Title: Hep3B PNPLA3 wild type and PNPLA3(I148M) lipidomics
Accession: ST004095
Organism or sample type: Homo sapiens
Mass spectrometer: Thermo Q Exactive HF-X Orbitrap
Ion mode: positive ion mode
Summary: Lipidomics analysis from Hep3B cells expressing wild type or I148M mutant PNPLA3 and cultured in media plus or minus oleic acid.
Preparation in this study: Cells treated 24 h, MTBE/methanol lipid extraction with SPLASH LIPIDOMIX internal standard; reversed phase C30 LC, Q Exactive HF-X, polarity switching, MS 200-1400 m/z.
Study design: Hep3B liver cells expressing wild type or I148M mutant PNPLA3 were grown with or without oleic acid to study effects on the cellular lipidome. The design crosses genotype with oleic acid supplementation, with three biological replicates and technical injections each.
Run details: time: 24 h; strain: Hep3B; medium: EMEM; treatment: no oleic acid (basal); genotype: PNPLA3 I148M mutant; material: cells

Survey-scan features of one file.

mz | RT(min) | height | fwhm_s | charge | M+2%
1398.1487 | 14.34 | 1.5e6 | 6 | 1 | 55
313.2735 | 14.34 | 1.2e6 | 9 | - | -
683.5001 | 14.34 | 8.9e5 | 6 | 1 | -
943.6323 | 14.34 | 7.7e5 | 5 | - | -
717.6128 | 14.34 | 6.9e5 | 71 | - | -
918.6210 | 14.34 | 6.2e5 | 7 | - | -
1429.1181 | 14.34 | 5.0e5 | 4 | - | -
756.6346 | 14.36 | 4.3e6 | 7 | 1 | 17
781.6195 | 14.36 | 3.6e6 | 13 | 1 | -
662.5717 | 14.36 | 2.5e6 | 7 | 1 | 17
738.6233 | 14.36 | 1.4e6 | 7 | 1 | -
806.6378 | 14.36 | 8.9e5 | 27 | - | -
886.6281 | 14.36 | 7.9e5 | 26 | 1 | -
1372.1330 | 14.36 | 7.3e5 | 6 | 1 | -
363.2891 | 14.36 | 6.6e5 | 6 | - | -
1366.0924 | 14.36 | 6.4e5 | 5 | - | -
584.4729 | 14.37 | 1.2e6 | 390 | - | -
852.5852 | 14.37 | 1.0e6 | 11 | 1 | -
681.5822 | 14.37 | 8.4e5 | 7 | 1 | -
629.5072 | 14.37 | 8.2e5 | 17 | - | -
946.5717 | 14.37 | 7.7e5 | 10 | - | -
576.5713 | 14.37 | 6.9e5 | 6 | 1 | -
852.6468 | 14.37 | 6.7e5 | 12 | - | -
619.4696 | 14.37 | 5.4e5 | 10 | - | -
339.2891 | 14.37 | 5.2e5 | 12 | - | -
776.5723 | 14.37 | 5.0e5 | 9 | - | -
817.6412 | 14.38 | 4.4e6 | 14 | - | -
631.5651 | 14.38 | 2.1e6 | 10 | 1 | -
800.5549 | 14.38 | 1.8e6 | 9 | 1 | -
603.4956 | 14.38 | 1.5e6 | 9 | 1 | -
756.4838 | 14.38 | 1.2e6 | 11 | - | -
579.5342 | 14.38 | 1.1e6 | 9 | - | -
768.7916 | 14.38 | 1.1e6 | 10 | - | -
742.5359 | 14.38 | 6.6e5 | 8 | - | -
1610.2078 | 14.38 | 5.4e5 | 7 | 1 | -
1550.2082 | 14.40 | 1.8e6 | 17 | - | -
598.5403 | 14.40 | 1.7e6 | 6 | 1 | -
214.3847 | 14.40 | 1.6e6 | 12 | - | -
794.5676 | 14.40 | 1.4e6 | 11 | 1 | -
1603.2417 | 14.40 | 9.7e5 | 14 | 1 | -
